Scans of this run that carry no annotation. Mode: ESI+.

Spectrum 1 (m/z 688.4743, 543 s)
688.4737:999
686.9494:21
686.4949:45
686.4520:24
685.5106:19
685.4685:22
580.4877:14
539.3422:25
538.8450:67
538.3416:84
527.8561:36
527.3456:41
401.2226:14
353.3107:12
310.2817:60
309.3165:36
309.2794:254
307.2680:23
284.2667:17
283.2577:12
265.2564:14
253.2169:13
135.1179:14
133.0881:12
121.1016:19
89.0566:18

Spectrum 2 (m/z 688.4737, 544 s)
688.4733:999
686.9601:9
686.5131:18
686.4443:14
685.9870:10
685.5057:25
673.4607:8
539.3470:39
538.8436:38
538.3392:87
528.3533:20
527.8463:29
527.3488:54
402.2391:7
311.2889:12
310.2829:17
309.2787:106
283.2602:28
266.2591:8
265.2532:15
210.1173:8
177.1107:17
133.0834:13

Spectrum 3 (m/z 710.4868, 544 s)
710.4872:999
708.9506:9
708.4839:28
708.0113:17
707.5245:18
703.4879:12
667.6676:11
613.3303:15
561.3600:22
560.8540:93
560.3535:132
550.3670:16
549.8646:33
549.3592:61
505.3295:9
493.2572:11
485.3132:11
364.2693:8
313.3085:10
310.2846:46
309.2776:103
283.2675:17
265.2498:25
199.1264:9
177.1234:11
83.0863:11

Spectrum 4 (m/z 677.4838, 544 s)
675.9756:230
675.6402:92
675.4518:267
674.9570:133
674.6336:110
674.5126:92
674.4626:118
674.0529:94
623.3971:97
619.0885:92
551.3215:76
549.3132:86
527.4058:78
527.3482:144
437.3797:78
395.3211:136
377.2372:76
361.2506:97
351.7023:133
349.1791:105
329.1688:78
310.2833:494
310.1821:81
309.2773:999
308.2585:115
283.2709:246
265.2530:207
257.1711:84
201.1110:102
179.1447:86
177.1141:139
133.0823:154
117.0885:154

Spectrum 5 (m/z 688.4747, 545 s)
688.4723:999
686.9657:14
686.4990:23
686.4655:21
685.5133:23
685.4308:10
673.4507:11
645.9186:11
539.3445:19
538.8403:55
538.3400:103
528.3467:24
527.8524:37
527.3513:92
401.2357:16
353.2992:11
323.2607:10
311.2887:10
310.2803:27
309.2796:115
307.2687:9
299.2531:11
283.2586:11
265.2519:15
149.1296:11
133.0859:10
89.0606:12

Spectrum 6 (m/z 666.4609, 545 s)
666.4615:999
664.9437:27
664.5538:16
664.4489:37
664.1121:20
663.4648:25
663.4044:23
663.3210:14
659.4514:15
525.2734:21
522.5176:11
517.3278:29
516.8320:61
516.3278:102
505.8419:23
505.3395:24
310.2816:38
309.2789:96
283.2624:22
227.2034:12
197.1094:17
159.0830:11
133.0845:26
117.0804:11
83.0641:11
81.0681:11
79.0535:12

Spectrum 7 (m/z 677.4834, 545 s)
677.4797:111
675.9590:146
675.6268:79
675.4949:113
675.4349:102
675.1178:76
674.6281:69
674.4685:215
674.3483:76
673.9618:95
673.9149:90
662.4567:72
622.7523:74
611.4738:79
600.4369:81
527.8500:139
527.3384:224
525.3174:74
521.3939:74
482.3290:88
437.1923:76
415.2935:69
391.1946:69
374.2409:74
316.2450:120
311.2930:67
310.2762:210
309.2813:999
305.1571:81
284.2675:116
284.1530:74
276.1454:86
265.1856:97
229.1739:67

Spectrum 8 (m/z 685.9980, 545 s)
684.4479:162
683.7894:88
683.5141:120
682.9488:108
680.6536:91
635.2797:91
598.5302:81
539.3390:152
538.8424:560
538.3376:999
528.8412:103
528.3424:93
527.8447:257
527.3433:264
453.2968:91
404.2271:91
401.2209:228
311.2852:86
310.2825:279
309.2772:649
299.2540:86
283.2588:162
177.1162:159
151.1530:86
121.0989:81
85.0896:93
85.0647:120

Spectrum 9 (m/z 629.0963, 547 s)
629.0961:999
627.5573:77
627.4183:257
627.0208:71
626.9236:227
626.5720:105
626.4201:139
625.4731:103
610.4745:66
486.3203:60
483.3358:58
438.2834:58
371.2419:157
328.2974:58
327.2967:60
319.2032:77
309.2712:62
306.8757:86
302.2107:118
297.1295:66
266.2819:62
255.1955:69
233.1750:79
206.1373:77
185.1144:62
166.1270:79
131.0700:90
117.0854:86
99.0785:60

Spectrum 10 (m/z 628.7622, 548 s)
628.7603:999
626.9236:97
626.5985:43
626.4166:191
625.4977:55
625.4717:49
625.3295:55
625.0303:50
602.9037:36
553.8345:49
328.2902:53
327.2948:152
320.1854:35
311.2857:49
309.2793:64
289.2206:44
286.8580:36
279.1913:43
265.2507:91
247.8208:38
247.2398:53
244.1648:60
175.1344:49
137.1052:47
117.0883:85
108.0910:43
99.0820:42

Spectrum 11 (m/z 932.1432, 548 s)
932.1465:999
930.6412:215
930.4355:32
930.1485:77
930.0684:39
929.6720:208
929.5989:73
929.1547:80
928.9036:32
928.8475:31
928.6797:90
928.5977:86
928.0968:43
923.9229:35
892.1994:32
888.4185:33
852.5340:32
852.0505:59
849.0330:37
847.5656:46
820.0569:37
777.4099:37
762.4860:34
749.3446:37
738.5894:31
629.4235:35
602.4147:32
330.2515:32
328.1971:31
317.1828:39
312.3016:32
276.1819:35
267.1745:32
263.2425:34
206.1521:38
117.0905:44

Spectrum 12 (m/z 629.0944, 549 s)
629.0935:999
627.4813:50
627.4186:285
627.3242:38
626.9230:68
626.5748:42
626.4229:196
625.4904:47
616.9637:38
612.0758:38
604.4562:32
516.8581:43
476.2801:31
327.2950:87
306.2035:43
305.8766:34
302.2099:63
273.1802:39
267.1805:36
265.2552:86
244.1622:34
215.1428:55
192.9045:33
186.1245:94
175.1303:71
157.1048:57
135.1156:31
117.0881:39
110.0693:33
108.0866:64
99.0812:34
81.0312:38

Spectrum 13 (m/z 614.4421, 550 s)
614.4360:268
612.8939:180
612.6414:248
612.5413:268
612.4570:139
612.3949:248
597.9031:132
447.2940:193
429.2774:135
425.3747:213
411.3554:248
309.2802:180
262.2071:210
253.8454:226
244.1646:693
239.1554:161
235.1616:271
234.1833:164
233.1767:383
215.1447:854
204.1499:261
195.8050:245
195.1503:145
186.1225:658
185.1136:187
175.1318:957
166.1277:358
157.1224:193
156.0934:129
151.0927:180
137.1082:200
118.0929:268
117.0921:999
115.0775:319
108.0860:383
81.0317:203

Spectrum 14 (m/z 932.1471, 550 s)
932.1439:999
930.6359:120
930.5677:37
930.1672:19
930.0930:20
929.6798:94
929.4431:21
929.1671:44
928.6519:28
928.2751:19
927.6570:36
921.1646:29
912.6500:32
870.5824:21
853.5610:33
851.5854:18
848.5617:39
848.0778:29
847.5474:25
785.1760:25
768.9736:18
765.5246:21
654.4860:20
506.3333:22
505.3353:28
419.2534:32
394.2683:17
387.2432:18
332.2766:20
325.2709:24
307.2560:22
277.2257:20
255.2322:26
215.1373:32
207.2116:20
185.1131:18

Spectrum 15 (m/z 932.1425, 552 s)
932.1437:999
930.3369:20
930.1826:22
930.1346:33
930.0284:17
929.6655:93
929.5814:40
929.1650:52
928.6692:51
928.6104:18
927.6593:19
903.3469:19
894.6091:16
889.0798:18
864.0079:16
849.5580:20
849.0690:23
848.5617:21
848.0641:30
847.5686:69
822.5435:16
788.9860:16
766.5104:18
756.4710:16
700.7567:24
657.5931:20
619.4086:36
456.1096:16
447.2877:22
413.1707:17
311.2863:28
309.2822:28
307.2730:18
227.1698:20
155.1743:26

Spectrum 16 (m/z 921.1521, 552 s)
919.5964:362
918.7141:177
918.6107:242
918.1219:592
917.6277:669
917.1271:842
916.6117:230
911.6147:346
863.8642:169
837.5428:205
835.5721:210
737.4882:286
733.4727:214
679.4684:197
621.7114:173
563.4038:270
505.3408:242
447.3117:326
389.2918:197
360.2466:338
331.2290:314
313.2041:197
303.2058:258
302.7034:173
302.2107:491
283.2592:230
273.1827:435
255.1617:201
244.1628:616
235.1658:230
229.9253:286
215.1435:693
196.0412:169
175.1324:165
117.0911:999
99.0821:189

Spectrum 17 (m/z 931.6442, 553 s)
931.6418:999
930.0792:35
929.6924:141
929.6573:145
929.1664:120
929.1007:41
928.6616:76
928.6077:37
927.6403:71
858.5360:23
849.5667:28
849.0743:25
848.5626:65
848.0615:55
847.5327:66
845.5689:26
787.0399:21
694.9493:25
687.4923:26
649.4459:25
630.4373:25
545.3688:32
520.3235:24
484.7588:25
444.3884:22
418.2797:22
363.2971:22
359.2180:24
312.2928:25
311.2110:26
309.2809:40
147.1137:24
99.0431:28

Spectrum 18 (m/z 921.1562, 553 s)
919.6296:285
919.5801:264
919.1133:321
918.7121:285
918.6161:500
918.1053:549
917.6260:935
917.1198:949
911.6237:293
893.6268:335
853.5672:307
790.0104:378
738.4979:378
619.3912:321
545.9545:328
465.3489:264
447.2880:450
415.2726:271
331.2231:400
314.1981:293
309.2790:535
302.2021:500
291.2148:400
273.1830:585
255.2225:264
244.1646:992
235.1570:471
234.1818:385
233.1771:999
233.1554:300
215.1443:528
186.1253:342
185.1155:293
175.1318:913
117.0924:621
99.0808:350

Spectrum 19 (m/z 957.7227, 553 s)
957.7204:999
956.1492:49
955.7092:65
955.6093:47
954.7137:43
954.1113:71
953.6849:62
932.1427:38
931.6309:49
917.4665:43
898.6019:41
879.0676:37
874.0225:43
873.5801:72
871.0788:56
870.0739:46
869.0938:41
838.3046:50
805.0168:39
795.6065:45
790.9956:38
787.5145:38
676.4691:124
675.4531:69
669.6727:38
658.4628:114
657.4517:100
463.4418:37
424.3921:38
311.2927:155
310.2761:65
309.2753:191
231.2118:38
155.9832:49
135.0994:39
133.0849:41

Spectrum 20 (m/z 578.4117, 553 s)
578.4101:999
576.3805:70
575.7287:106
575.4575:123
575.4257:110
575.3899:110
570.4039:70
562.5409:63
473.3279:66
444.3726:76
437.1972:93
349.2000:66
309.2780:90
309.1721:73
299.3058:86
283.1685:76
279.0605:66
275.2666:66
267.1730:120
245.1121:86
243.1225:80
239.1619:83
237.1628:96
227.2038:63
209.0770:76
205.1830:63
197.0847:73
195.0981:83
191.1750:76
149.0949:70
123.1192:133
123.0818:63
111.1206:103
89.0613:73
85.0656:96

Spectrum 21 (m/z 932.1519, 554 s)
932.1437:999
930.6137:114
930.1784:34
929.9309:61
929.6782:154
929.5682:43
929.2596:44
929.1727:88
928.6557:62
928.5662:40
928.4550:26
928.1678:25
927.6420:27
925.6285:30
890.0373:27
857.7405:27
853.5994:36
848.5463:29
848.0496:53
846.1298:25
779.4537:26
739.9908:24
635.4711:30
620.7136:27
503.3322:27
474.3556:35
380.2892:26
376.1734:26
371.2394:26
309.2741:77
307.2643:34
284.2692:34
275.2078:29
271.1484:32
209.1182:29
186.1126:31

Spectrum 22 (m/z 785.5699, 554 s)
785.5720:919
784.0522:247
783.8467:130
783.7867:108
783.6055:163
783.5370:530
783.0244:987
782.7913:179
782.6226:160
782.5217:999
782.0219:808
781.5227:768
779.6883:120
743.4991:108
738.4588:102
735.7958:99
726.8185:117
726.4641:114
679.7224:111
622.3715:96
595.3633:102
587.4180:105
548.3101:105
526.7678:105
513.3007:96
505.3025:105
406.2906:99
312.2965:99
309.2773:154
307.2598:123
298.1337:102
255.2378:120
191.0236:102
161.1249:126
143.1107:99
117.0965:102

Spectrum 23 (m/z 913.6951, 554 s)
913.6896:999
911.6803:132
911.6028:73
911.5409:28
911.0905:84
910.6975:43
910.5900:83
909.6494:58
893.6199:38
830.0834:28
827.5873:28
827.0341:43
826.5568:77
826.0416:101
825.5568:53
825.5230:60
804.0305:45
773.5367:31
632.4435:38
631.4345:189
629.8898:30
615.4442:54
614.4324:81
613.4316:275
513.3043:31
418.2693:31
405.3323:28
309.2798:58
273.2123:47
233.1751:76
175.1300:108
166.1276:33
157.1211:34
136.8484:31
123.0423:40
115.0755:54

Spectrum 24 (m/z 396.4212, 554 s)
396.4206:999
394.2130:28
381.3081:22
380.1840:32
342.2408:24
337.2010:23
308.2290:36
295.1924:27
264.2624:27
255.2104:36
251.1214:34
241.1907:31
237.0613:23
201.2050:32
178.1232:22
174.1371:32
173.1353:23
172.1748:61
172.1492:23
163.1476:34
159.1132:38
155.1723:28
145.1020:24
143.0767:24
135.1281:27
131.0878:32
130.0971:32
129.0654:30
121.1003:22
115.9687:44
113.0726:48
109.1006:23
85.1081:50

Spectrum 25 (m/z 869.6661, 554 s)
869.6675:999
868.0955:91
867.9013:50
867.6389:125
867.5546:153
867.0869:122
866.9609:62
866.6130:162
866.5588:95
866.1188:75
865.6431:66
865.5975:55
864.5602:56
859.5902:48
819.2180:53
790.0126:58
788.5182:84
783.5340:64
782.5187:73
781.5211:59
761.4736:53
613.4138:50
588.4134:48
587.3922:61
571.4001:78
569.4062:309
557.4181:50
527.4135:48
482.6755:69
467.2971:52
406.3383:50
311.2908:119
309.2806:126
205.1260:64
199.1369:56
101.0605:69

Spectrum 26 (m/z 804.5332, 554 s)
804.5385:999
803.0081:140
802.8659:179
802.6494:149
802.5726:252
802.5266:194
802.0566:203
801.5932:380
801.5579:325
801.0355:532
800.5999:243
800.5252:146
787.1108:115
750.8224:179
750.1492:152
719.5568:131
717.4522:149
690.4382:118
657.8336:115
634.5085:118
633.4385:118
545.3555:100
503.3255:121
485.3054:106
311.2902:237
310.2769:112
309.2826:358
307.2671:185
291.2241:140
284.2737:100
255.2292:115
199.1217:112
175.1313:146
127.0723:103
101.0898:112
99.0798:128

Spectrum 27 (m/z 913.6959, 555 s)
913.6960:999
911.7725:32
911.6705:148
911.5799:33
911.2449:50
911.0814:49
910.5995:116
910.0925:61
910.0267:44
905.4250:32
901.6068:37
898.3727:32
888.5666:46
830.0599:34
827.5518:42
827.0406:34
826.5603:53
826.0557:46
825.5307:70
633.4161:53
632.4403:111
631.4401:249
614.4297:54
613.4304:154
577.4119:36
573.4183:40
411.3157:31
309.2728:65
291.2178:48
233.1727:67
217.1466:48
209.0776:36
175.1314:80
117.0885:46
108.0847:37
87.0441:40

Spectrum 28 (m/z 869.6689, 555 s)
869.6664:999
868.1068:79
868.0319:30
867.6605:89
867.5898:93
867.2468:42
866.6055:53
866.5602:33
865.6273:28
865.5785:91
851.0186:27
818.4944:32
818.2239:28
782.5239:60
782.0109:116
781.5089:67
755.4643:28
755.4208:32
721.9326:41
613.4167:45
589.4543:28
588.4116:65
587.5033:31
587.4086:154
571.4085:29
570.4064:66
569.4075:176
523.4481:29
313.2482:33
311.2945:26
310.2810:35
309.2782:85
275.1214:26
175.1376:27
159.1387:29
125.0737:31

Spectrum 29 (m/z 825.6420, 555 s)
825.6431:999
824.0793:35
823.6297:108
823.5482:69
823.4320:35
823.0400:32
822.8652:38
822.6416:30
822.5944:51
822.0364:35
821.5297:59
807.5085:34
794.0200:35
771.4678:34
746.9971:39
746.4827:69
745.0306:30
657.4330:31
617.3177:32
614.4406:31
572.3596:29
564.6458:29
544.3839:36
543.3787:94
526.3814:81
525.3758:204
523.3696:31
367.2284:31
309.2822:85
269.2192:28
244.1732:35
235.1611:45
175.1269:33
117.0918:37
95.0879:27
95.0491:35

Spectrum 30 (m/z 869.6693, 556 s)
869.6702:999
868.0999:19
867.6491:91
867.5916:48
867.3988:19
867.0819:17
866.6382:35
866.5726:63
866.5070:18
866.0880:23
865.6174:40
827.5147:16
825.0587:15
814.1905:22
790.5052:15
790.0668:15
788.4998:24
783.0139:50
782.5204:30
782.0249:49
781.5118:55
613.4014:16
589.4459:15
589.4078:23
588.4194:30
587.4128:190
569.3994:94
554.3694:16
309.2760:41
263.2382:15
261.1570:16
233.1878:22
207.0951:16
196.1407:19
175.1344:16
89.0567:20

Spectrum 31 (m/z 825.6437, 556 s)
825.6478:999
824.1030:19
824.0417:36
823.8851:23
823.6299:76
823.5704:65
823.5215:52
823.0773:36
822.5286:58
822.0728:29
821.6154:32
760.6095:20
759.5261:18
742.4883:21
738.9998:18
738.5066:25
737.4954:42
721.9552:19
659.4417:23
651.5861:20
545.3933:24
544.3879:69
543.3897:161
526.3854:80
525.3770:154
395.2418:31
354.8853:21
345.7238:20
312.3044:17
311.2982:28
310.2851:27
169.1062:17
151.0953:17
137.1083:20
89.0578:22
83.0835:24

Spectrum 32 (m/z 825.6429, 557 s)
825.6429:999
824.0342:27
823.8570:14
823.6140:62
823.5551:43
823.4662:14
823.1791:21
823.0516:44
822.9984:13
822.5520:55
822.1915:31
822.0439:27
821.5890:15
821.5304:15
794.0117:14
756.8488:14
738.9954:17
738.5205:18
737.4921:17
611.1179:12
544.3923:57
543.3875:248
526.3823:20
525.3712:77
324.2743:17
323.2497:27
311.3023:18
309.2866:26
307.2582:16
291.2226:14
263.2380:14
247.8330:13
166.1381:14
137.1087:14
117.0910:16
89.0572:25

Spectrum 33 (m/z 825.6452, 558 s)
825.6415:999
823.7615:24
823.6296:130
823.5555:60
823.4933:46
823.0865:27
822.5388:70
766.1733:21
759.9774:20
740.5023:22
739.0038:40
738.4934:26
738.0831:29
738.0013:52
734.4268:22
716.9919:25
544.6400:21
544.3970:102
544.3602:32
543.3846:274
525.3744:33
525.0375:23
523.3649:25
475.3027:22
412.1371:20
330.2122:20
311.2904:49
309.2791:35
285.9739:21
283.2602:28
263.2331:26
244.1636:22
233.1766:26
206.1369:31
137.1093:22
133.0868:35

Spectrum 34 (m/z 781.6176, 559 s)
781.6169:999
780.0296:43
779.6417:32
779.5862:72
779.5182:47
779.0131:31
778.6049:25
778.5190:54
778.0446:31
777.5766:31
777.5209:17
764.4711:20
742.4794:19
738.0016:17
702.9771:19
693.9692:29
529.3505:28
502.3740:35
500.3589:87
499.3600:330
484.3258:18
481.3467:28
403.2454:20
375.1984:18
369.2573:18
311.2990:45
309.2759:24
307.2658:36
294.1271:19
249.1099:19
175.1289:19
173.1625:26
165.1645:24
163.0761:29
133.0847:25

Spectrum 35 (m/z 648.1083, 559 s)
648.1078:999
646.5500:35
646.4344:71
645.8542:57
645.6644:40
645.5090:60
645.4603:75
634.5145:35
628.0836:33
612.9209:49
583.3900:53
569.8773:37
467.8228:46
411.8446:33
345.1749:39
337.0977:33
331.2135:55
291.2181:46
268.0781:33
255.2144:34
247.8260:68
183.0989:35
175.1334:105
157.1040:44
117.0904:58
95.0847:43

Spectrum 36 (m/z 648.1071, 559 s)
648.1072:999
646.5354:53
646.4701:63
645.9005:39
645.7865:35
645.4642:68
642.5109:36
593.0604:48
574.3810:33
495.3237:34
445.2549:43
409.7490:32
395.2516:33
389.2307:43
383.2510:32
305.8816:42
264.1689:33
259.9490:42
240.1551:40
204.0823:32
195.1393:35
186.1236:63
157.1009:33
147.0913:33
131.0774:33
99.0793:43

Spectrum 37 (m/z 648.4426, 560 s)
648.4377:999
646.9235:36
646.5056:31
645.4954:60
645.4572:53
645.3469:36
644.9318:56
643.1442:31
636.7766:28
627.6873:27
583.3920:31
447.2901:40
445.3126:27
440.4065:32
373.2876:25
350.7294:32
349.2616:25
302.7063:37
302.2016:37
291.2220:26
283.2588:45
273.1686:27
264.2719:34
248.1641:45
221.1188:29
186.1286:29
175.1272:30
137.1061:58
117.0905:94
115.0777:51

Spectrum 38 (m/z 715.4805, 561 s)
715.4834:999
713.6003:92
713.4313:94
713.0385:159
712.9953:94
712.4972:140
712.0798:86
687.4271:81
639.4639:81
616.5414:78
525.8423:86
429.3025:83
420.7978:124
387.2187:135
311.3000:170
309.2853:105
307.2763:110
284.2733:97
265.2090:83
261.1274:81
217.0767:78
213.1563:89
175.1339:129
149.1350:92
123.1223:97

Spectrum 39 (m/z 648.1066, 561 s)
648.1054:999
646.4589:32
646.4094:15
646.1247:16
645.9550:24
645.5045:30
645.4526:51
644.4487:22
641.7822:16
639.0063:19
633.1406:18
619.3940:16
561.3527:15
496.8279:16
467.3036:17
409.2489:15
372.2461:16
302.1953:18
247.8276:20
233.1675:26
215.1464:16
214.1376:17
186.1242:22
175.1357:19
158.1037:19
137.1062:30
135.1022:17
117.0879:38
101.0958:21
87.0449:17
81.0331:19

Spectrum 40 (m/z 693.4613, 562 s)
693.4602:999
691.7929:173
691.7369:94
691.5046:152
691.4542:209
690.7875:136
690.5421:144
690.4782:186
661.6353:71
647.7979:105
647.4340:89
505.3455:68
444.7885:71
411.2926:71
401.2562:73
367.2034:102
313.1956:65
311.2929:246
309.2888:73
307.2733:123
275.1737:71
239.1359:68
166.1283:152
162.0476:81
142.0512:65
133.1018:78
